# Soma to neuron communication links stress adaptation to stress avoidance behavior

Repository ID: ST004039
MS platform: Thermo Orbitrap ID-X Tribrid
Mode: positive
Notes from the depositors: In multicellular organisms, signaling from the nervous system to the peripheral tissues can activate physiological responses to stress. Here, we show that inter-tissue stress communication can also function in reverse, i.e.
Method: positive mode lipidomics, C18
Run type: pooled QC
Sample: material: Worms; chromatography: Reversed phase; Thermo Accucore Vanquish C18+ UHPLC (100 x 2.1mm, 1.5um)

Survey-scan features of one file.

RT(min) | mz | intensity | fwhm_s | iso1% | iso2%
6.68 | 776.5429 | 2.0e5 | 20 | - | -
6.68 | 478.2646 | 1.5e5 | 26 | - | -
6.68 | 376.1965 | 1.4e5 | 59 | - | -
6.71 | 798.5641 | 5.4e5 | 9 | - | -
6.71 | 676.4908 | 2.8e5 | 9 | - | -
6.73 | 840.5754 | 2.9e5 | 9 | 50 | -
6.73 | 796.5483 | 2.1e5 | 9 | 46 | -
6.73 | 774.5280 | 1.9e5 | 12 | 51 | -
6.73 | 454.2646 | 1.4e5 | 24 | - | -
6.76 | 786.5640 | 1.2e6 | 11 | 46 | 13
6.76 | 820.5484 | 6.9e5 | 9 | 43 | -
6.76 | 360.2380 | 2.9e5 | 23 | - | -
6.76 | 392.2642 | 2.6e5 | 21 | - | -
6.76 | 358.2223 | 2.0e5 | 23 | - | -
6.76 | 446.3111 | 1.6e5 | 21 | - | -
6.76 | 394.2434 | 1.5e5 | 46 | - | -
6.76 | 438.2696 | 1.4e5 | 32 | - | -
6.78 | 822.5638 | 9.2e5 | 14 | 49 | -
6.78 | 829.5828 | 4.9e5 | 8 | - | -
6.78 | 408.2590 | 3.6e5 | 20 | 24 | -
6.78 | 332.2067 | 3.0e5 | 41 | - | -
6.78 | 852.5739 | 2.9e5 | 14 | 53 | -
6.78 | 436.2540 | 2.7e5 | 82 | - | -
6.78 | 464.2852 | 2.1e5 | 23 | - | -
6.78 | 462.3060 | 2.0e5 | 21 | - | -
6.78 | 416.2641 | 1.8e5 | 23 | - | -
6.78 | 450.2696 | 1.8e5 | 23 | - | -
6.78 | 480.2801 | 1.7e5 | 11 | - | -
6.78 | 466.2645 | 1.5e5 | 23 | - | -
6.81 | 726.5066 | 1.5e6 | 11 | 49 | 12
6.81 | 346.2223 | 4.7e5 | 37 | 19 | -
6.81 | 420.2590 | 3.6e5 | 37 | - | -
6.81 | 348.2379 | 2.5e5 | 23 | - | -
6.81 | 352.2328 | 2.2e5 | 21 | - | -
6.81 | 374.2536 | 2.1e5 | 34 | - | -
6.81 | 422.2747 | 1.8e5 | 21 | - | -
6.81 | 418.2798 | 1.6e5 | 23 | - | -
6.81 | 257.1383 | 1.6e5 | 129 | - | -
6.81 | 717.2106 | 1.5e5 | 9 | 66 | -
6.83 | 364.2329 | 4.2e5 | 23 | 15 | -
6.83 | 334.2223 | 3.1e5 | 35 | - | -
6.83 | 448.2903 | 2.9e5 | 37 | - | -
6.83 | 1433.4136 | 2.0e5 | 9 | 75 | -
6.83 | 318.2274 | 1.4e5 | 35 | - | -
6.86 | 714.5066 | 8.8e5 | 17 | 46 | -
6.86 | 830.5897 | 8.7e5 | 12 | 40 | -
6.86 | 384.3835 | 3.9e5 | 15 | 27 | -
6.86 | 834.5038 | 2.6e5 | 8 | 40 | -
6.86 | 808.5483 | 2.3e5 | 29 | 49 | -
6.86 | 378.2484 | 1.7e5 | 21 | - | -
6.86 | 870.5754 | 1.7e5 | 6 | 40 | -
6.86 | 955.6103 | 1.6e5 | 11 | 133 | -
6.86 | 796.5123 | 1.5e5 | 9 | - | -
6.86 | 363.2208 | 1.5e5 | 62 | - | -
6.88 | 774.5053 | 4.8e5 | 9 | 44 | -
6.88 | 836.5195 | 4.6e5 | 11 | 60 | -
6.88 | 872.5899 | 2.3e5 | 8 | 49 | -
6.88 | 434.2383 | 1.9e5 | 81 | - | -
6.88 | 452.2489 | 1.8e5 | 82 | - | -
6.91 | 842.5900 | 3.5e5 | 9 | 49 | -
6.91 | 404.2641 | 3.5e5 | 23 | - | -
6.91 | 776.2321 | 1.7e5 | 12 | 60 | -
6.94 | 376.2328 | 4.2e5 | 37 | - | -
6.94 | 446.3626 | 2.5e5 | 6 | - | -
6.96 | 854.5900 | 2.0e5 | 21 | - | -
6.96 | 762.5639 | 1.8e5 | 11 | 38 | -
6.99 | 778.5591 | 2.2e5 | 6 | - | -
7.01 | 802.4986 | 5.7e5 | 11 | - | -
7.04 | 814.0299 | 2.4e5 | 9 | - | -
7.04 | 919.6525 | 2.2e5 | 6 | 49 | -
7.04 | 889.6427 | 2.1e5 | 12 | 54 | -
7.04 | 840.4932 | 2.0e5 | 15 | 84 | -
7.04 | 379.2157 | 1.7e5 | 38 | - | -
7.04 | 670.4681 | 1.7e5 | 6 | - | -
7.06 | 702.5066 | 1.0e6 | 11 | 58 | 16
7.06 | 1241.9405 | 9.8e5 | 6 | 72 | 32
7.06 | 802.5759 | 8.1e5 | 9 | - | -
7.06 | 802.4740 | 3.2e5 | 12 | 52 | -
7.06 | 798.5276 | 3.0e5 | 8 | - | -
7.06 | 1214.7966 | 2.1e5 | 6 | 130 | -
7.06 | 420.7460 | 1.6e5 | 6 | - | -
7.06 | 825.0220 | 1.6e5 | 11 | - | -
7.09 | 955.9450 | 2.7e5 | 8 | - | -
7.09 | 787.5069 | 1.7e5 | 14 | - | -
7.11 | 812.5796 | 2.9e5 | 14 | 54 | -
7.14 | 436.3420 | 5.4e5 | 11 | - | -
7.14 | 780.5172 | 2.8e5 | 11 | 28 | -
7.14 | 306.1910 | 2.6e5 | 12 | - | -
7.14 | 758.5330 | 2.4e5 | 8 | 58 | -
7.14 | 432.2954 | 2.2e5 | 59 | - | -
7.16 | 466.4254 | 3.0e5 | 6 | - | -
7.16 | 774.5642 | 2.0e5 | 12 | 53 | -
7.16 | 422.3992 | 1.9e5 | 6 | - | -
7.16 | 1348.8408 | 1.8e5 | 8 | - | -
7.19 | 812.5200 | 7.8e5 | 11 | - | -
7.19 | 750.5069 | 3.9e5 | 9 | 46 | -
7.19 | 848.5916 | 3.3e5 | 12 | 58 | -
7.19 | 674.9237 | 1.7e5 | 9 | - | -
7.19 | 620.4916 | 1.6e5 | 6 | - | -
7.21 | 836.5778 | 2.8e5 | 9 | - | -
7.21 | 427.3781 | 2.8e5 | 8 | - | -
7.21 | 826.5952 | 1.5e5 | 14 | 43 | -
7.24 | 816.5540 | 5.5e5 | 9 | 61 | 24
7.26 | 800.5802 | 1.3e6 | 9 | 50 | -
7.26 | 828.5944 | 9.4e5 | 11 | 47 | -
7.26 | 851.0363 | 2.0e5 | 11 | - | -
7.26 | 828.4585 | 1.4e5 | 8 | - | -
7.29 | 839.5424 | 3.1e5 | 11 | 98 | -
7.29 | 866.5102 | 3.0e5 | 11 | 69 | 22
7.29 | 798.5292 | 2.6e5 | 6 | 54 | -
7.29 | 825.5829 | 2.2e5 | 20 | - | -
7.29 | 762.5637 | 1.7e5 | 11 | - | -
7.29 | 929.6749 | 1.6e5 | 11 | - | -
7.29 | 1253.3182 | 1.6e5 | 8 | 216 | -
7.29 | 932.5398 | 1.6e5 | 14 | 61 | -
7.29 | 1264.8097 | 1.5e5 | 6 | 114 | -
7.32 | 484.4359 | 6.9e5 | 8 | 38 | -
7.32 | 945.6694 | 2.7e5 | 11 | 45 | -
7.32 | 915.6594 | 2.4e5 | 11 | 65 | -
7.32 | 832.6051 | 1.9e5 | 20 | - | -
7.32 | 828.6346 | 1.6e5 | 9 | - | -
7.34 | 788.5224 | 1.1e6 | 8 | 40 | -
7.34 | 442.4618 | 8.0e5 | 8 | 32 | -
7.34 | 414.4305 | 6.5e5 | 8 | 36 | -
7.34 | 361.3828 | 6.2e5 | 6 | 28 | -
7.34 | 584.4520 | 5.0e5 | 8 | 24 | -
7.34 | 828.5119 | 3.9e5 | 14 | 71 | -
7.34 | 322.1860 | 2.2e5 | 171 | - | -
7.34 | 707.5939 | 1.8e5 | 9 | - | -
7.34 | 440.4460 | 1.5e5 | 6 | - | -
7.37 | 419.3858 | 1.0e6 | 8 | 29 | -
7.37 | 371.3056 | 8.0e5 | 12 | 34 | -
7.37 | 830.5872 | 2.2e5 | 8 | - | -
7.37 | 874.5440 | 1.9e5 | 6 | - | -
7.39 | 763.5074 | 1.7e5 | 18 | - | -
7.39 | 478.3889 | 1.6e5 | 18 | 37 | -
7.42 | 399.3831 | 1.1e6 | 6 | 29 | -
7.42 | 883.5325 | 2.7e5 | 8 | - | -
7.42 | 888.5175 | 2.1e5 | 8 | 72 | -
7.42 | 905.5148 | 1.8e5 | 8 | - | -
7.42 | 623.5032 | 1.8e5 | 5 | - | -
7.42 | 448.2540 | 1.7e5 | 38 | - | -
7.42 | 928.5908 | 1.5e5 | 6 | - | -
7.44 | 774.5042 | 1.6e6 | 9 | 51 | 13
7.44 | 702.5067 | 9.2e5 | 11 | 43 | 10
7.44 | 810.5763 | 6.8e5 | 9 | 57 | -
7.44 | 690.5067 | 4.6e5 | 11 | 36 | -
7.44 | 478.3009 | 1.9e5 | 15 | - | -
7.44 | 916.5482 | 1.9e5 | 8 | 63 | -
7.44 | 450.3061 | 1.6e5 | 15 | - | -
7.47 | 408.2590 | 3.3e5 | 15 | - | -
7.47 | 760.5479 | 2.9e5 | 8 | 44 | -
7.47 | 413.2661 | 2.6e5 | 17 | - | -
7.47 | 344.2067 | 2.3e5 | 21 | - | -
7.49 | 366.3730 | 3.6e5 | 11 | 27 | -
7.49 | 404.2642 | 3.3e5 | 17 | - | -
7.49 | 446.2747 | 2.2e5 | 15 | - | -
7.49 | 464.2852 | 2.1e5 | 17 | - | -
7.49 | 422.2747 | 1.8e5 | 20 | - | -
7.52 | 476.2853 | 2.2e5 | 36 | - | -
7.54 | 800.5198 | 1.7e6 | 14 | 49 | -
7.54 | 836.5915 | 8.3e5 | 14 | 52 | -
7.54 | 722.4754 | 4.6e5 | 8 | 46 | -
7.54 | 778.4906 | 2.1e5 | 14 | - | -
7.54 | 330.2275 | 1.6e5 | 38 | - | -
7.57 | 788.5794 | 3.3e5 | 20 | 54 | 21
7.57 | 840.5748 | 2.1e5 | 11 | 61 | -
7.59 | 814.5375 | 7.4e5 | 11 | 50 | -
7.59 | 838.5351 | 3.4e5 | 12 | - | -
7.59 | 776.5229 | 2.8e5 | 14 | - | -
7.59 | 886.3994 | 2.0e5 | 9 | 38 | -
7.59 | 815.0376 | 1.6e5 | 9 | - | -
7.59 | 874.6070 | 1.5e5 | 12 | 63 | -
7.65 | 852.5740 | 5.0e5 | 11 | 61 | 13
7.65 | 1253.8199 | 2.5e5 | 8 | 86 | -
7.65 | 915.6587 | 2.4e5 | 11 | 44 | -
7.65 | 945.6697 | 1.9e5 | 9 | - | -
7.65 | 678.5069 | 1.8e5 | 11 | 56 | -
7.65 | 851.0360 | 1.6e5 | 9 | - | -
7.65 | 929.6749 | 1.5e5 | 8 | - | -
7.67 | 839.5402 | 2.3e5 | 14 | 117 | -
7.67 | 828.6197 | 2.3e5 | 11 | - | -
7.67 | 866.5104 | 1.9e5 | 12 | 60 | -
7.67 | 658.5098 | 1.4e5 | 53 | - | -
7.67 | 932.5394 | 1.4e5 | 11 | 50 | -
7.70 | 758.5330 | 2.7e5 | 11 | 40 | -
7.72 | 776.5435 | 2.1e5 | 8 | - | -
7.75 | 738.5063 | 3.9e5 | 18 | 37 | -
7.75 | 760.5482 | 2.9e5 | 9 | 51 | -
7.75 | 1017.1274 | 1.5e5 | 11 | 129 | -
7.77 | 670.4678 | 1.2e6 | 8 | 43 | 12
7.77 | 698.4989 | 1.2e6 | 8 | 43 | -
7.77 | 711.4945 | 6.1e5 | 8 | 54 | -
7.77 | 352.2329 | 2.3e5 | 14 | - | -
7.77 | 1456.9881 | 2.3e5 | 8 | - | -
7.77 | 462.3061 | 1.8e5 | 15 | - | -
7.77 | 740.5458 | 1.8e5 | 8 | - | -
7.77 | 1050.3371 | 1.8e5 | 6 | - | -
7.77 | 808.4878 | 1.5e5 | 8 | 49 | -
7.80 | 690.5066 | 5.6e5 | 12 | 38 | -
